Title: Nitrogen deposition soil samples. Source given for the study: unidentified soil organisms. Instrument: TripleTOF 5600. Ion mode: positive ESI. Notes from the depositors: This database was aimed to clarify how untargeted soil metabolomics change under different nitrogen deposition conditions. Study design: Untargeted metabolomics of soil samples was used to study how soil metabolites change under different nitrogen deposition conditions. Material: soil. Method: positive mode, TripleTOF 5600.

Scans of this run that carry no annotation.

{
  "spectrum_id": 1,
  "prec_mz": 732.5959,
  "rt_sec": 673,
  "peakList": {"105.069": 56, "131.087": 27, "184.074": 106, "195.034": 147, "355.305": 81, "383.394": 23, "384.328": 410, "385.327": 46, "386.351": 244, "387.349": 168, "388.347": 222, "401.355": 326, "402.350": 47, "402.388": 47, "403.356": 133, "403.377": 31, "404.363": 31, "405.367": 141, "416.369": 64, "577.491": 56, "577.532": 131, "651.599": 60, "665.556": 60, "665.600": 1000, "668.596": 40, "668.632": 81, "669.617": 942, "669.664": 91, "683.617": 142, "686.652": 41, "687.629": 458, "697.600": 62, "697.649": 62, "701.622": 627, "711.482": 208, "732.590": 200}
}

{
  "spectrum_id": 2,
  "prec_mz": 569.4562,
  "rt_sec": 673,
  "peakList": {"109.101": 34, "163.072": 21, "267.282": 79, "279.283": 27, "521.506": 332, "533.517": 149, "551.510": 284, "569.453": 1000}
}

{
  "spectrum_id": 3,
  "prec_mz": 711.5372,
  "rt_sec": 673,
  "peakList": {"100.113": 9, "381.370": 14, "382.380": 7, "382.395": 16, "383.405": 24, "384.335": 26, "384.394": 7, "384.421": 14, "401.361": 7, "522.500": 8, "567.242": 13, "620.615": 18, "648.615": 57, "648.652": 208, "648.697": 27, "666.649": 211, "675.638": 18, "676.574": 18, "693.585": 14, "693.649": 7, "711.530": 1000}
}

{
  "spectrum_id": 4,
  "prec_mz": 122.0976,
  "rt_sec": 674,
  "peakList": {"40.034": 7, "41.043": 26, "42.036": 14, "51.026": 24, "53.043": 69, "65.041": 36, "66.049": 22, "67.043": 8, "77.041": 270, "78.037": 29, "78.091": 8, "79.056": 339, "80.053": 33, "81.073": 61, "91.040": 11, "92.050": 27, "93.060": 7, "93.073": 7, "94.066": 30, "105.071": 10, "106.066": 253, "107.075": 150, "120.082": 73, "122.098": 1000}
}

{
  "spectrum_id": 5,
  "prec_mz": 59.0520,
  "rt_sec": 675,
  "peakList": {"41.046": 21, "42.013": 143, "43.021": 1000, "59.050": 51}
}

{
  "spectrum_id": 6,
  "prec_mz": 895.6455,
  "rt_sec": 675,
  "peakList": {"116.972": 56, "195.037": 1000, "401.347": 42, "665.575": 201, "665.600": 294, "665.635": 80, "701.616": 660, "810.560": 89, "816.640": 89, "895.653": 835}
}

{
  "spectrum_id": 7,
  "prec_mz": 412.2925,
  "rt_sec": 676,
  "peakList": {"60.084": 164, "87.046": 172, "89.061": 50, "100.114": 1000}
}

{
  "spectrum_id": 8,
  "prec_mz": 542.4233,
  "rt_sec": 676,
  "peakList": {"45.036": 113, "89.061": 332, "99.115": 134, "117.094": 254, "133.085": 78, "177.113": 45, "281.241": 225, "371.224": 129, "524.534": 1000, "525.377": 385, "525.416": 308, "542.417": 235}
}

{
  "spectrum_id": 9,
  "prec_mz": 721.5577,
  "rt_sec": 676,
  "peakList": {"115.089": 69, "309.228": 57, "385.335": 286, "386.333": 159, "386.363": 95, "403.365": 194, "404.352": 65, "661.580": 83, "667.612": 125, "668.602": 1000, "668.635": 188, "686.622": 127, "686.642": 127, "704.619": 258}
}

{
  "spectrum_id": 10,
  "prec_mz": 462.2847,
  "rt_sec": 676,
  "peakList": {"60.084": 148, "72.080": 36, "73.052": 73, "90.091": 121, "102.126": 300, "147.067": 1000, "207.051": 61, "341.006": 313, "341.013": 352, "420.311": 261, "427.296": 175, "429.090": 263, "445.121": 89, "462.285": 547}
}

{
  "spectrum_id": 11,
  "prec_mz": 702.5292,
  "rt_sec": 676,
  "peakList": {"105.071": 40, "131.086": 24, "355.299": 33, "356.306": 25, "384.327": 287, "385.330": 206, "386.344": 226, "401.354": 232, "402.357": 230, "403.370": 85, "639.578": 26, "666.599": 1000, "667.612": 568, "684.611": 171, "685.621": 163, "702.526": 34}
}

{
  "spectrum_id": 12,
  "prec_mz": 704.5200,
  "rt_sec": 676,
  "peakList": {"105.072": 85, "121.100": 42, "131.087": 63, "164.099": 52, "358.299": 65, "367.303": 37, "368.297": 74, "384.329": 360, "385.332": 482, "386.338": 583, "387.331": 46, "387.345": 217, "387.363": 42, "388.351": 163, "401.357": 174, "402.356": 302, "403.358": 218, "404.363": 128, "492.437": 217, "563.494": 293, "575.513": 97, "619.479": 42, "666.597": 252, "667.591": 55, "667.613": 116, "668.608": 445, "668.647": 39, "669.618": 1000, "684.601": 67, "685.605": 89, "686.624": 84, "687.620": 229, "687.642": 84, "687.678": 45, "702.607": 153, "704.518": 57}
}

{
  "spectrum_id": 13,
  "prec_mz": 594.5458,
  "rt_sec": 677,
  "peakList": {"56.052": 29, "60.048": 24, "81.072": 22, "96.082": 26, "97.103": 32, "111.115": 32, "133.099": 28, "135.120": 38, "147.120": 57, "191.186": 23, "261.259": 26, "268.268": 30, "273.261": 248, "286.257": 34, "286.278": 158, "290.286": 843, "291.266": 28, "308.296": 107, "324.290": 84, "328.289": 29, "350.317": 31, "352.330": 46, "356.376": 38, "382.307": 24, "382.333": 179, "546.518": 29, "558.532": 417, "576.532": 1000, "594.549": 70}
}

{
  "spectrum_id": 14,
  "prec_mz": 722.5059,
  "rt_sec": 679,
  "peakList": {"133.084": 192, "177.108": 74, "291.234": 284, "353.207": 208, "550.482": 260, "550.520": 781, "551.324": 521, "607.386": 683, "645.621": 634, "645.651": 423, "649.677": 141, "663.653": 1000, "705.632": 295, "705.656": 442, "722.514": 596}
}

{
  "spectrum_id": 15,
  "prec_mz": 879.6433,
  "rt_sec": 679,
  "peakList": {"116.967": 106, "152.986": 23, "195.035": 1000, "384.313": 37, "384.348": 82, "386.333": 431, "401.352": 122, "455.250": 60, "549.569": 66, "603.521": 92, "667.615": 362, "667.645": 72, "685.601": 171, "723.596": 125, "794.572": 79, "879.648": 692}
}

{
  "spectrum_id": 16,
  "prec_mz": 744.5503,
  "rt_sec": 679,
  "peakList": {"384.327": 159, "386.341": 265, "401.354": 156, "403.367": 126, "603.535": 192, "663.578": 25, "667.613": 1000, "685.610": 372, "685.650": 42}
}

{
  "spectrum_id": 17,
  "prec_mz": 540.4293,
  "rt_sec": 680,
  "peakList": {"60.047": 28, "81.072": 22, "85.102": 22, "100.112": 24, "242.244": 137, "252.268": 77, "265.277": 150, "266.278": 163, "270.276": 112, "280.295": 54, "284.290": 142, "298.312": 180, "302.300": 28, "522.517": 1000, "523.488": 75, "540.428": 186}
}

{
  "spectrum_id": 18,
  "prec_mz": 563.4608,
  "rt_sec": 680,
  "peakList": {"129.055": 12, "155.071": 40, "156.071": 20, "173.075": 42, "174.080": 42, "174.090": 14, "276.227": 88, "276.236": 62, "282.268": 36, "297.207": 37, "318.278": 245, "339.235": 59, "360.323": 320, "360.340": 60, "522.432": 48, "522.442": 109, "546.251": 297, "563.458": 1000}
}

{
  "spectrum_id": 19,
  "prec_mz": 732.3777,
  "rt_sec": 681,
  "peakList": {"105.070": 34, "133.063": 32, "147.080": 32, "356.309": 41, "384.323": 393, "385.326": 89, "386.337": 132, "387.344": 184, "388.346": 121, "401.349": 292, "402.359": 38, "403.361": 173, "404.368": 88, "405.369": 35, "414.337": 39, "415.375": 39, "535.514": 37, "577.512": 301, "591.532": 43, "664.453": 45, "665.593": 1000, "667.614": 38, "668.607": 124, "669.615": 641, "669.670": 60, "683.607": 126, "683.634": 30, "686.600": 31, "686.636": 42, "687.620": 409, "696.652": 89, "697.596": 54, "697.651": 112, "697.690": 42, "701.615": 459, "732.380": 91}
}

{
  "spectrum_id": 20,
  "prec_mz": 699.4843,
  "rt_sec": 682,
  "peakList": {"95.087": 26, "105.069": 30, "105.076": 20, "109.105": 72, "150.076": 44, "150.084": 40, "353.287": 50, "355.299": 87, "382.297": 26, "382.318": 39, "384.324": 239, "399.340": 105, "399.357": 40, "400.356": 66, "401.349": 264, "402.361": 26, "417.390": 94, "426.322": 54, "452.448": 413, "452.462": 91, "470.460": 150, "619.517": 49, "645.577": 34, "663.577": 1000, "676.506": 232, "676.552": 69, "681.575": 121, "681.609": 404, "681.651": 112}
}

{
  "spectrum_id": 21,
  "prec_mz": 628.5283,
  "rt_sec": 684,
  "peakList": {"109.098": 6, "362.306": 22, "610.437": 43, "610.558": 79, "628.521": 1000}
}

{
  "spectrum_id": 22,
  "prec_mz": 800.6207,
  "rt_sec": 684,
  "peakList": {"100.113": 35, "184.073": 53, "339.288": 300, "355.298": 28, "384.328": 296, "401.352": 231, "523.464": 76, "523.485": 48, "603.527": 240, "604.555": 39, "621.534": 92, "665.585": 1000, "665.649": 68, "683.600": 192, "683.651": 25, "701.581": 77, "701.611": 476, "723.656": 26, "723.694": 76, "800.611": 161}
}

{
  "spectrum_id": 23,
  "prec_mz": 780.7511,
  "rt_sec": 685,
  "peakList": {"100.112": 30, "335.125": 28, "381.380": 271, "439.472": 118, "521.485": 77, "591.544": 37, "645.574": 38, "645.630": 1000, "645.665": 38, "663.637": 348, "681.646": 802, "681.694": 39, "703.715": 140, "721.714": 293, "723.587": 172, "723.628": 273}
}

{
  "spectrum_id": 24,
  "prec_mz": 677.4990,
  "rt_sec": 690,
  "peakList": {"110.035": 34, "151.061": 1000, "660.443": 28, "677.497": 740}
}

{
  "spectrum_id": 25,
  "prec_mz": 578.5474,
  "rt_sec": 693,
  "peakList": {"69.072": 28, "81.071": 30, "85.104": 31, "86.063": 23, "97.104": 65, "111.119": 35, "122.096": 27, "270.279": 129, "278.282": 55, "278.294": 69, "290.285": 339, "291.264": 71, "301.130": 29, "304.301": 202, "308.319": 44, "322.310": 1000, "336.290": 61, "340.322": 183, "366.338": 48, "560.528": 706, "560.554": 108, "560.573": 59, "561.513": 78, "578.541": 986}
}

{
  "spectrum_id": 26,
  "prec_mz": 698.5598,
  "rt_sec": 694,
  "peakList": {"80.051": 48, "105.071": 24, "297.195": 26, "332.293": 160, "374.342": 187, "381.291": 47, "384.321": 39, "386.340": 30, "398.379": 34, "398.397": 30, "416.390": 651, "425.322": 54, "509.480": 59, "509.504": 96, "618.538": 120, "619.520": 1000, "621.617": 78, "644.614": 95, "662.602": 125, "662.624": 62, "663.573": 55, "663.604": 21, "680.613": 226, "680.649": 37, "681.603": 76}
}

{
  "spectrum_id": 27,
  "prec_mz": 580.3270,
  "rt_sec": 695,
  "peakList": {"46.071": 117, "81.072": 39, "221.087": 97, "353.224": 41, "562.549": 1000, "562.581": 128, "563.459": 51}
}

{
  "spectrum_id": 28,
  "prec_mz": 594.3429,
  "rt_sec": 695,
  "peakList": {"60.086": 388, "278.299": 278, "310.323": 98, "338.309": 102, "558.538": 394, "576.519": 800, "576.532": 1000, "576.565": 267, "594.346": 542}
}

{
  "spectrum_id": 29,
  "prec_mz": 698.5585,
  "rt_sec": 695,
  "peakList": {"80.051": 92, "178.157": 24, "297.215": 31, "301.263": 31, "332.298": 220, "339.249": 87, "374.331": 143, "374.349": 302, "380.369": 46, "381.295": 75, "416.389": 856, "509.503": 273, "618.529": 59, "618.540": 44, "618.554": 59, "618.579": 29, "619.512": 1000, "619.534": 520, "644.593": 60, "662.618": 243, "662.650": 30, "680.570": 92, "680.612": 192, "680.631": 62, "680.655": 46, "681.585": 46}
}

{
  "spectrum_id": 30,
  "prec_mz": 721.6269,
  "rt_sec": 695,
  "peakList": {"102.129": 35, "106.073": 22, "246.174": 29, "381.381": 27, "384.323": 36, "385.327": 155, "386.331": 238, "387.334": 110, "401.356": 28, "402.351": 121, "403.365": 196, "404.361": 70, "404.371": 65, "416.384": 28, "549.502": 136, "642.477": 35, "662.433": 24, "666.591": 132, "668.602": 1000, "684.613": 24, "686.588": 67, "686.623": 238, "703.728": 37, "704.565": 25, "704.603": 154, "704.629": 357}
}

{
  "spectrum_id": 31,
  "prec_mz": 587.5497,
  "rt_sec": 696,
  "peakList": {"80.053": 7, "86.104": 7, "89.058": 11, "121.068": 13, "133.089": 14, "164.082": 30, "177.113": 16, "305.267": 14, "389.387": 23, "569.524": 118, "569.563": 38, "570.448": 43, "587.542": 1000}
}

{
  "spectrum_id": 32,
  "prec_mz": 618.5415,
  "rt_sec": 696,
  "peakList": {"95.087": 8, "109.101": 6, "124.007": 15, "129.057": 5, "201.110": 12, "239.236": 6, "252.271": 6, "255.158": 6, "266.246": 8, "283.263": 12, "284.258": 7, "334.241": 69, "352.246": 13, "352.259": 21, "401.207": 6, "401.231": 5, "416.387": 16, "529.268": 8, "573.405": 10, "582.454": 6, "600.456": 141, "601.318": 23, "618.537": 1000}
}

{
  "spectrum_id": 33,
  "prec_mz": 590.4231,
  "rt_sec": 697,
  "peakList": {"71.089": 20, "87.045": 30, "89.064": 34, "111.047": 55, "129.054": 23, "133.089": 78, "155.074": 99, "165.093": 56, "173.080": 68, "173.088": 21, "177.114": 43, "201.116": 79, "291.238": 61, "373.186": 200, "501.244": 72, "572.578": 38, "573.290": 1000, "573.402": 115, "590.424": 97}
}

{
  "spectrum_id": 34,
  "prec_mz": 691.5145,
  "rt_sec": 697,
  "peakList": {"110.035": 53, "151.062": 1000, "691.512": 762}
}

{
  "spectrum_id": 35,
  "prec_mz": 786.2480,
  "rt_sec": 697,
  "peakList": {"46.066": 25, "46.072": 33, "102.127": 298, "122.094": 27, "151.064": 212, "195.033": 103, "395.170": 49, "396.165": 147, "396.193": 295, "456.221": 53, "691.611": 616, "786.241": 1000}
}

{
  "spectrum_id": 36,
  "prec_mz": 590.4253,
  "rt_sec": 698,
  "peakList": {"71.088": 35, "83.050": 38, "85.102": 25, "89.056": 78, "129.052": 31, "133.085": 95, "155.069": 69, "165.087": 35, "173.081": 135, "173.088": 153, "177.105": 37, "183.104": 93, "201.062": 78, "201.112": 166, "291.227": 329, "304.304": 108, "306.323": 72, "373.176": 199, "373.190": 146, "572.570": 198, "573.288": 1000, "573.324": 99, "573.391": 264, "574.275": 33}
}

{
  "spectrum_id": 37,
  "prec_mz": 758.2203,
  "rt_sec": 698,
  "peakList": {"73.049": 30, "147.065": 83, "207.033": 73, "221.084": 126, "265.010": 11, "267.004": 38, "281.051": 524, "295.110": 19, "324.995": 16, "326.968": 63, "341.019": 238, "355.070": 161, "355.305": 23, "384.325": 102, "401.353": 34, "414.377": 12, "415.034": 154, "429.092": 226, "475.010": 17, "503.105": 289, "665.585": 23, "665.606": 35, "695.649": 11, "758.221": 1000}
}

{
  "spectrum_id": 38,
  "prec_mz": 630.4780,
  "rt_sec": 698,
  "peakList": {"45.036": 46, "89.062": 214, "133.091": 210, "358.320": 172, "375.335": 132, "612.582": 56, "613.427": 590, "613.456": 169, "630.470": 1000}
}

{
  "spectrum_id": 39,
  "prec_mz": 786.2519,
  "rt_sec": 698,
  "peakList": {"46.069": 169, "102.130": 423, "122.094": 34, "668.591": 642, "786.249": 261, "786.264": 1000}
}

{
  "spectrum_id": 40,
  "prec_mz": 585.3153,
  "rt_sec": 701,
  "peakList": {"83.088": 24, "107.048": 28, "109.105": 28, "116.965": 137, "164.083": 34, "195.037": 529, "299.323": 69, "308.346": 23, "335.130": 73, "549.541": 282, "567.511": 191, "567.553": 1000, "567.586": 127}
}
